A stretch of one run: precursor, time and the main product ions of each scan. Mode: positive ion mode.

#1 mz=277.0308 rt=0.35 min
mz_values = [142.036,143.023,148.051,158.991,163.036,166.093,171.000,177.129,187.099,192.011,197.031,205.038,209.104,222.024,225.028,229.976,231.972,249.041,250.008,258.145,275.085,277.032]
intensity_values = [0.134,0.148,0.171,0.130,0.134,0.222,0.130,0.139,0.130,0.148,0.148,0.181,0.144,0.162,0.144,0.264,0.148,0.171,0.199,0.157,0.176,1.000]

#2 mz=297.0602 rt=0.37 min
mz_values = [105.034,113.027,123.046,124.044,125.039,130.043,136.061,145.049,146.953,150.097,151.006,154.943,175.021,177.059,180.068,185.025,194.000,225.029,229.046,246.062,246.995,277.161]
intensity_values = [1.000,0.086,0.092,0.089,0.069,0.079,0.079,0.073,0.083,0.112,0.125,0.089,0.096,0.086,0.079,0.092,0.076,0.116,0.083,0.083,0.076,0.092]

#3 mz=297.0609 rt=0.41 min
mz_values = [104.067,105.034,106.037,144.959,145.035,158.999,179.054,187.006,201.055,213.980,251.060,279.058,297.060]
intensity_values = [0.099,1.000,0.132,0.178,0.087,0.099,0.054,0.091,0.078,0.087,0.058,0.124,0.256]

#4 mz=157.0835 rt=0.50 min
mz_values = [105.034,114.040,119.021,124.955,130.020,138.994,140.019,147.067,148.976,150.969,157.082]
intensity_values = [0.054,0.099,0.083,0.043,0.072,0.080,0.080,0.080,0.059,0.062,1.000]

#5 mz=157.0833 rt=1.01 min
mz_values = [112.074,116.071,120.958,128.987,133.035,135.946,143.000,146.163,151.025,154.939,157.084]
intensity_values = [0.040,0.072,0.093,0.084,0.106,0.056,0.050,0.097,0.125,0.065,1.000]

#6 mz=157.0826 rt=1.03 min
mz_values = [81.073,100.079,101.031,106.991,111.888,133.040,140.964,142.044,143.008,144.964,146.048,147.053,157.083]
intensity_values = [0.099,0.081,0.078,0.081,0.045,0.066,0.069,0.096,0.096,0.072,0.084,0.063,1.000]

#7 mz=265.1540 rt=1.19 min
mz_values = [98.981,126.962,136.046,177.054,178.065,201.128,225.041,248.134,263.009,265.157]
intensity_values = [0.067,0.099,0.087,0.474,0.225,0.071,0.111,0.095,0.059,1.000]

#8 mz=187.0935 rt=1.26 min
mz_values = [83.050,101.013,105.034,117.068,128.984,133.054,136.060,138.973,143.075,144.082,144.942,146.059,147.037,150.991,151.094,156.969,158.972,163.032,163.929,164.114,180.067,187.094]
intensity_values = [0.047,0.060,0.302,0.052,0.073,0.068,0.078,0.076,0.044,0.055,0.089,0.258,0.062,0.044,0.055,0.060,0.044,0.057,0.055,0.052,0.068,1.000]

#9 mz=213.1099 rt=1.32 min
mz_values = [84.962,162.009,179.036,186.056,213.109]
intensity_values = [0.066,0.066,0.058,0.061,1.000]

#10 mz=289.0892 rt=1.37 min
mz_values = [84.046,105.034,119.046,127.038,161.020,177.052,193.008,193.054,202.953,213.994,231.050,244.948,248.986,252.987,266.998,272.113,273.154,275.968,276.102,285.015,287.199,289.090]
intensity_values = [0.036,0.182,0.039,0.115,0.048,0.039,0.042,0.054,0.037,0.058,0.141,0.044,0.037,0.054,0.093,0.071,0.054,0.041,0.054,0.194,0.058,1.000]

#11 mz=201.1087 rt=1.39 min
mz_values = [91.052,98.973,105.035,112.995,121.101,128.943,131.082,145.028,147.964,157.008,158.965,160.001,161.028,162.080,172.033,176.976,177.011,177.056,184.026,192.040,193.002,201.108]
intensity_values = [0.061,0.085,0.686,0.063,0.061,0.085,0.061,0.056,0.063,0.073,0.071,0.063,0.078,0.071,0.059,0.102,0.139,0.232,0.112,0.066,0.059,1.000]

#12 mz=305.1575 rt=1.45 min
mz_values = [91.039,107.049,114.102,146.939,149.067,164.080,164.941,174.985,177.052,180.062,182.077,186.129,190.966,204.036,217.966,234.991,236.964,287.978,288.987,295.008,303.183,305.160]
intensity_values = [0.081,0.067,0.094,0.061,0.135,0.104,0.084,0.071,0.162,0.098,0.101,0.067,0.104,0.071,0.051,0.094,0.128,0.051,0.098,0.071,0.061,1.000]

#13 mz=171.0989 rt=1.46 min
mz_values = [86.067,95.050,97.064,98.985,105.025,122.021,125.098,127.051,135.112,135.932,137.057,142.130,146.058,148.013,150.013,154.026,155.972,156.102,171.099]
intensity_values = [0.051,0.095,0.053,0.072,0.112,0.046,0.059,0.046,0.057,0.057,0.076,0.057,0.034,0.038,0.034,0.055,0.051,0.059,1.000]

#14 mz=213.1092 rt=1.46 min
mz_values = [105.038,127.038,213.109]
intensity_values = [0.047,0.054,1.000]

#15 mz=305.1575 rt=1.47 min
mz_values = [105.029,127.034,132.951,140.985,172.949,174.973,176.988,177.055,184.072,256.036,259.980,263.065,287.973,303.136,305.155]
intensity_values = [0.071,0.096,0.053,0.057,0.048,0.062,0.053,0.146,0.066,0.064,0.043,0.053,0.041,0.030,1.000]

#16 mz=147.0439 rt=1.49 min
mz_values = [85.071,91.057,92.059,118.034,119.047,131.973,134.035,147.046]
intensity_values = [0.079,0.091,0.116,0.108,0.158,0.071,0.187,1.000]

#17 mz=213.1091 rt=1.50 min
mz_values = [127.039,150.093,191.018,192.031,199.995,207.053,213.109]
intensity_values = [0.052,0.052,0.044,0.048,0.031,0.029,1.000]

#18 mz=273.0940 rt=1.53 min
mz_values = [81.068,105.030,126.011,127.038,147.050,206.076,242.103,273.094]
intensity_values = [0.093,0.082,0.093,0.067,0.127,0.123,0.048,1.000]

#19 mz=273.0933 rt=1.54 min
mz_values = [105.032,106.041,126.013,143.020,144.105,195.102,210.981,213.995,215.077,223.059,237.105,271.303,273.094]
intensity_values = [0.085,0.109,0.128,0.095,0.166,0.128,0.071,0.071,0.076,0.152,0.071,0.085,1.000]

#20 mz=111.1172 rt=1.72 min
mz_values = [83.087,87.010,99.016,111.119]
intensity_values = [0.092,0.118,0.203,1.000]

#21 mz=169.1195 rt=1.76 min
mz_values = [107.083,109.065,111.120,128.956,129.131,148.016,153.105,169.121]
intensity_values = [0.078,0.066,0.072,0.058,0.087,0.066,0.145,1.000]

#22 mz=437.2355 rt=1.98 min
mz_values = [86.098,93.069,106.032,119.046,127.037,130.086,131.950,139.074,153.123,166.081,167.067,175.037,199.179,252.065,275.101,284.994,381.106,383.126,389.139,391.106,435.258,437.233]
intensity_values = [0.052,0.043,0.043,0.042,0.080,0.037,0.042,0.035,0.105,0.035,0.038,0.049,0.037,0.043,0.034,0.037,0.038,0.040,0.035,0.035,0.035,1.000]

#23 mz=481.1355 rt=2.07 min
mz_values = [140.070,151.038,163.073,195.028,205.047,206.055,209.050,219.069,269.130,279.044,279.070,297.071,337.070,343.092,375.129,381.077,385.087,397.068,397.096,463.118,464.128,479.219]
intensity_values = [0.197,1.000,0.197,0.961,0.622,0.252,0.221,0.268,0.221,0.291,0.228,0.315,0.205,0.496,0.213,0.307,0.480,0.268,0.299,0.795,0.236,0.260]

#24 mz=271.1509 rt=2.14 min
mz_values = [112.082,123.079,127.098,168.034,179.105,216.053,217.045,247.086,248.091,262.029,271.150]
intensity_values = [0.085,0.085,0.081,0.062,0.065,0.068,0.078,0.121,0.068,0.039,1.000]

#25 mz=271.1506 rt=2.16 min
mz_values = [91.057,109.103,134.017,145.065,145.126,149.015,155.105,201.079,211.074,213.025,219.095,229.069,247.080,251.884,266.095,271.150]
intensity_values = [0.062,0.160,0.049,0.053,0.060,0.047,0.068,0.041,0.049,0.041,0.028,0.043,0.094,0.032,0.043,1.000]

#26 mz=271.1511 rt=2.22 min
mz_values = [116.986,120.090,130.985,167.109,188.997,199.120,215.150,229.075,241.091,247.085,258.077,271.151]
intensity_values = [0.022,0.019,0.030,0.022,0.020,0.030,0.029,0.017,0.021,0.033,0.023,1.000]

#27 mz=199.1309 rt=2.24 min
mz_values = [107.086,123.092,125.086,127.071,141.080,158.046,159.079,177.060,177.959,183.101,192.999,199.129]
intensity_values = [0.129,0.096,0.057,0.057,0.072,0.066,0.042,0.117,0.054,0.078,0.075,1.000]

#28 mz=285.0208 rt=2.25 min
mz_values = [108.045,117.051,130.012,155.968,156.011,157.011,174.960,241.149,245.034,262.052,263.051,285.023]
intensity_values = [0.208,0.071,0.033,0.037,1.000,0.104,0.056,0.034,0.054,0.040,0.037,0.578]

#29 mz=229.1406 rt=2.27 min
mz_values = [101.061,105.018,115.076,141.070,163.937,183.953,186.959,193.156,213.145,229.141]
intensity_values = [0.026,0.027,0.032,0.029,0.026,0.024,0.015,0.019,0.024,1.000]

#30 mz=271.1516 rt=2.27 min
mz_values = [97.030,110.103,123.039,133.032,133.103,154.080,161.095,174.099,205.119,216.036,247.080,252.095,262.033,265.089,271.151]
intensity_values = [0.027,0.013,0.013,0.010,0.034,0.020,0.015,0.012,0.013,0.020,0.015,0.018,0.014,0.021,1.000]

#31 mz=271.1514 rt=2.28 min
mz_values = [116.065,133.087,151.068,159.088,162.126,174.130,177.009,177.085,183.067,186.032,216.090,235.146,243.148,245.192,249.111,250.124,252.099,255.017,258.097,260.952,264.036,271.151]
intensity_values = [0.008,0.009,0.007,0.008,0.010,0.008,0.008,0.008,0.007,0.009,0.010,0.007,0.007,0.008,0.008,0.011,0.022,0.009,0.010,0.010,0.008,1.000]

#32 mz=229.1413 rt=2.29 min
mz_values = [136.037,141.115,145.027,147.033,148.118,159.969,211.127,229.141]
intensity_values = [0.022,0.024,0.036,0.023,0.014,0.017,0.014,1.000]

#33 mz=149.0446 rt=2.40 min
mz_values = [75.028,77.024,103.051,105.032,115.003,117.033,133.014,149.045]
intensity_values = [0.049,0.022,0.021,0.034,0.058,0.023,0.204,1.000]

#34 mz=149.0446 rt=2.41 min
mz_values = [106.043,115.005,121.007,133.012,135.013,149.046]
intensity_values = [0.083,0.155,0.086,0.538,0.059,1.000]

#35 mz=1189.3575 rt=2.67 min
mz_values = [271.060,272.061,301.070,433.112,434.119,579.171,580.178]
intensity_values = [1.000,0.125,0.035,0.378,0.094,0.398,0.083]

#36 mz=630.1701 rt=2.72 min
mz_values = [85.032,129.054,147.065,177.050,301.071,303.083,304.085,331.096,344.013,345.085,359.045,377.063,431.135,449.146,465.136,466.144,476.117,477.123,611.186,627.353,628.364,630.172]
intensity_values = [0.094,0.177,0.120,0.130,0.148,1.000,0.242,0.265,0.076,0.074,0.106,0.107,0.110,0.345,0.364,0.082,0.293,0.094,0.139,0.482,0.180,0.736]

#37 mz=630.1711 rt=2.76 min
mz_values = [85.030,129.055,147.067,153.017,177.052,207.067,251.026,301.070,303.087,304.089,325.069,331.102,359.044,377.055,431.142,449.141,465.140,476.118,483.112,611.191,627.358,630.171]
intensity_values = [0.077,0.227,0.080,0.176,0.169,0.072,0.099,0.125,1.000,0.224,0.070,0.100,0.106,0.227,0.083,0.124,0.153,0.436,0.074,0.106,0.370,0.562]

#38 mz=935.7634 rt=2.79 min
mz_values = [154.020,177.054,219.015,301.071,302.073,303.085,304.094,345.082,359.045,378.054,413.126,463.112,476.119,521.087,539.133,609.180,630.174,630.679,667.157,668.175,685.170,686.177]
intensity_values = [0.103,0.397,0.135,0.635,0.196,1.000,0.177,0.124,0.180,0.106,0.132,0.148,0.222,0.143,0.114,0.235,0.376,0.127,0.479,0.111,0.148,0.138]

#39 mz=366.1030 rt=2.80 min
mz_values = [140.996,147.048,153.015,175.039,177.048,198.039,203.022,207.066,237.030,253.052,270.056,287.049,301.072,303.089,325.080,334.082,336.065,338.784,343.082,344.096,357.094,359.044]
intensity_values = [0.147,0.167,0.337,0.182,0.171,0.128,0.143,0.535,0.205,0.124,0.132,0.155,0.264,0.608,1.000,0.260,0.132,0.136,0.918,0.132,0.140,0.151]

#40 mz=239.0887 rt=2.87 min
mz_values = [133.063,221.139,221.161,239.088]
intensity_values = [0.048,0.039,0.037,1.000]

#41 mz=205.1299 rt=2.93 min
mz_values = [83.091,119.048,129.036,145.118,147.042,149.068,163.039,170.970,175.043,201.059]
intensity_values = [0.488,0.465,0.488,0.326,0.512,0.512,0.581,0.395,1.000,0.581]

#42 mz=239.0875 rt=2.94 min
mz_values = [145.124,179.139,223.120,225.039,227.106,239.086]
intensity_values = [0.078,0.086,0.071,0.114,0.078,1.000]

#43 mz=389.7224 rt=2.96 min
mz_values = [86.098,131.075,151.124,159.107,185.101,186.099,192.113,234.126,235.144,250.087,254.992,314.097,340.207,340.711,341.195,354.248,358.175,375.719,376.229,376.718,381.718,389.721]
intensity_values = [0.097,0.055,0.070,0.063,0.118,0.068,0.061,0.057,0.072,0.057,0.089,0.061,0.186,0.068,0.057,0.072,0.063,0.118,0.084,0.086,0.072,1.000]

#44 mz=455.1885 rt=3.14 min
mz_values = [107.084,124.077,146.057,149.094,175.113,177.114,191.136,203.076,207.128,209.163,249.096,289.078,323.095,343.055,369.151,370.159,375.107,401.252,405.670,434.675,443.758,455.193]
intensity_values = [0.067,0.055,0.055,0.067,0.060,0.057,0.060,0.071,0.136,0.057,0.064,0.088,0.057,0.064,0.586,0.171,0.074,0.067,0.062,0.057,0.076,1.000]

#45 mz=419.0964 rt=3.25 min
mz_values = [105.004,105.033,106.037,123.044,129.020,161.131,167.071,189.173,251.053,251.083,254.105,276.939,279.047,280.062,297.056,315.082,347.074,389.165,399.702,401.085,401.238,403.270]
intensity_values = [0.054,1.000,0.131,0.051,0.071,0.056,0.049,0.066,0.184,0.083,0.056,0.060,0.165,0.071,0.083,0.049,0.047,0.054,0.049,0.045,0.060,0.045]

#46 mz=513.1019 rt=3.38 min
mz_values = [137.057,139.038,143.007,145.030,159.079,163.074,177.059,183.012,199.034,200.041,215.120,244.974,285.124,297.167,337.052,338.035,349.245,432.130,435.832,480.233,511.297,513.105]
intensity_values = [0.066,0.063,0.072,0.063,0.078,0.081,0.287,0.069,0.287,0.084,0.090,0.072,0.087,0.069,0.608,0.066,0.069,0.069,0.105,0.084,0.072,1.000]

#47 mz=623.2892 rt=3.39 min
mz_values = [91.061,125.063,127.075,147.080,147.119,165.092,171.115,179.144,190.126,207.064,207.134,262.288,275.234,281.175,282.184,287.060,295.115,299.174,323.152,443.221,503.232,621.290]
intensity_values = [0.046,0.084,0.049,0.064,0.111,0.061,0.077,0.050,0.070,0.059,0.067,0.047,0.049,1.000,0.114,0.047,0.052,0.078,0.055,0.058,0.049,0.090]

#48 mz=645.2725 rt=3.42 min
mz_values = [119.084,127.038,129.097,145.048,175.038,177.058,224.078,281.179,305.082,319.167,323.061,326.129,331.079,347.082,395.289,408.193,416.106,453.665,483.219,484.207,528.080,645.273]
intensity_values = [0.039,0.046,0.060,0.046,0.055,0.081,0.050,0.069,0.051,0.048,0.046,0.045,0.050,0.043,0.082,0.043,0.055,0.045,0.158,0.041,0.048,1.000]

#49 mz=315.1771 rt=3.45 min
mz_values = [105.033,147.031,148.030,149.061,166.092,177.053,199.097,201.157,203.190,212.030,219.017,245.055,274.043,280.047,283.218,287.988,292.095,292.969,302.129,305.134,311.066,315.177]
intensity_values = [0.105,0.037,0.035,0.068,0.042,0.156,0.051,0.028,0.032,0.028,0.036,0.032,0.078,0.031,0.031,0.040,0.039,0.032,0.037,0.064,0.030,1.000]

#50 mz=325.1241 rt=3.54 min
mz_values = [101.060,115.073,138.067,175.038,177.055,183.031,191.067,204.061,227.078,228.035,245.005,271.044,292.141,293.012,297.132,300.685,306.120,315.143,316.149,318.102,323.141,325.124]
intensity_values = [0.100,0.067,0.064,0.089,0.059,0.059,0.089,0.061,0.061,0.072,0.111,0.072,0.086,0.061,0.078,0.084,0.061,0.064,0.097,0.070,0.214,1.000]

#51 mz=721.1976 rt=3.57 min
mz_values = [93.074,99.046,119.049,147.049,151.089,173.097,175.040,176.041,179.067,189.108,205.135,207.064,208.068,225.075,231.043,265.053,341.122,473.498,558.618,651.244,669.816,719.458]
intensity_values = [0.044,0.061,0.120,0.074,0.041,0.061,0.316,0.098,0.054,0.047,0.038,1.000,0.194,0.040,0.041,0.042,0.047,0.045,0.040,0.059,0.047,0.045]

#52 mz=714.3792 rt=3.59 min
mz_values = [136.079,153.138,162.100,169.134,177.050,181.091,190.120,197.130,199.167,209.084,279.103,332.045,417.217,429.229,475.251,478.153,518.273,588.325,629.261,696.368,712.440,714.388]
intensity_values = [0.291,0.196,0.109,0.407,0.171,0.204,0.105,0.225,0.102,0.116,0.113,0.171,0.204,0.146,0.127,0.105,0.247,0.138,0.105,0.244,0.116,1.000]

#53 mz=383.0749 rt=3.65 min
mz_values = [99.082,103.039,105.002,105.032,106.036,117.087,121.101,136.012,175.108,175.130,249.103,252.149,259.085,266.988,276.996,309.189,315.090,362.158,367.269,367.311,368.266,383.078]
intensity_values = [0.058,0.087,0.071,1.000,0.077,0.194,0.074,0.065,0.058,0.126,0.074,0.068,0.068,0.074,0.071,0.090,0.074,0.119,0.645,0.177,0.268,0.135]

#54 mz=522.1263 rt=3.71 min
mz_values = [231.053,274.071,275.073,522.123]
intensity_values = [0.058,1.000,0.150,0.505]

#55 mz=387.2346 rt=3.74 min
mz_values = [121.103,127.013,161.020,163.080,175.067,177.030,263.071,287.048,299.170,317.041,331.082,340.117,363.021,369.169,370.183,385.247,387.233]
intensity_values = [0.017,0.014,0.015,0.020,0.019,0.017,0.018,0.011,0.019,0.011,0.014,0.028,0.018,0.020,0.022,0.016,1.000]

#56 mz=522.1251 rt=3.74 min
mz_values = [97.027,152.059,177.118,203.055,210.117,223.120,228.060,231.052,241.042,258.214,264.184,274.067,275.072,293.091,320.922,336.981,374.133,377.163,380.114,405.116,498.495,522.120]
intensity_values = [0.056,0.066,0.045,0.054,0.049,0.043,0.092,0.135,0.051,0.051,0.053,1.000,0.146,0.051,0.043,0.064,0.062,0.045,0.058,0.043,0.068,0.531]

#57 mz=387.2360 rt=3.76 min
mz_values = [109.060,117.078,130.997,205.082,239.886,247.073,257.191,269.139,275.199,279.123,302.068,326.097,329.067,344.195,363.260,368.078,369.218,377.082,385.117,385.192,385.231,387.236]
intensity_values = [0.014,0.017,0.016,0.020,0.020,0.019,0.026,0.034,0.019,0.014,0.018,0.018,0.013,0.023,0.017,0.018,0.013,0.026,0.017,0.040,0.018,1.000]

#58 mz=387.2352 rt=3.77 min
mz_values = [127.030,141.068,160.040,177.063,181.116,182.038,206.067,207.076,210.086,245.003,252.084,272.937,273.090,313.091,318.109,327.145,353.012,364.398,365.149,367.247,385.288,387.236]
intensity_values = [0.036,0.044,0.025,0.032,0.028,0.052,0.030,0.041,0.021,0.030,0.033,0.017,0.050,0.044,0.022,0.028,0.041,0.044,0.046,0.035,0.076,1.000]

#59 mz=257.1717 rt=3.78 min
mz_values = [97.028,117.089,153.065,163.038,163.141,173.001,174.053,190.055,197.014,197.151,199.016,217.124,217.999,218.053,221.111,221.189,226.082,238.098,239.058,250.092,255.155,257.170]
intensity_values = [0.028,0.027,0.026,0.027,0.027,0.038,0.028,0.027,0.023,0.028,0.026,0.023,0.027,0.028,0.047,0.032,0.023,0.025,0.032,0.136,0.256,1.000]

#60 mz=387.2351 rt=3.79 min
mz_values = [131.085,149.129,177.052,189.172,221.116,228.083,295.109,295.207,295.232,299.124,314.270,345.244,367.117,368.065,371.091,387.236]
intensity_values = [0.074,0.059,0.066,0.099,0.099,0.066,0.066,0.099,0.070,0.051,0.070,0.096,0.074,0.077,0.085,1.000]

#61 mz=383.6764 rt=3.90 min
mz_values = [116.078,158.090,170.060,171.069,175.135,201.088,207.065,216.126,242.087,258.131,317.117,319.713,321.149,347.216,354.676,365.679,368.671,369.677,370.173,374.667,375.676,383.676]
intensity_values = [0.019,0.019,0.018,0.021,0.021,0.026,0.025,0.020,0.019,0.029,0.019,0.021,0.019,0.023,0.032,0.019,0.032,0.048,0.021,0.087,0.035,1.000]

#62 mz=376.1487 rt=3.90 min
mz_values = [130.064,131.069,170.060,200.052,211.067,214.988,245.067,247.081,252.119,262.096,283.123,305.118,306.120,311.867,338.664,340.124,345.072,360.147,362.143,365.213,374.166,376.147]
intensity_values = [0.255,0.059,0.098,0.027,0.027,0.026,0.033,0.026,0.030,0.030,0.026,0.030,0.032,0.029,0.031,0.030,0.030,0.030,0.027,0.027,0.036,1.000]

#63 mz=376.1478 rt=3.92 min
mz_values = [130.065,167.084,170.059,181.012,199.932,203.048,214.084,229.088,231.075,249.098,263.065,275.111,287.112,292.104,296.081,313.113,317.133,356.095,362.157,368.122,374.152,376.149]
intensity_values = [0.361,0.033,0.067,0.032,0.034,0.048,0.060,0.034,0.031,0.032,0.032,0.033,0.032,0.037,0.031,0.031,0.040,0.032,0.054,0.033,0.059,1.000]

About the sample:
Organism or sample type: Citrus sinensis
Acquired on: maXis 4G
Material: leaf
Extract: ethanol (100%)
Data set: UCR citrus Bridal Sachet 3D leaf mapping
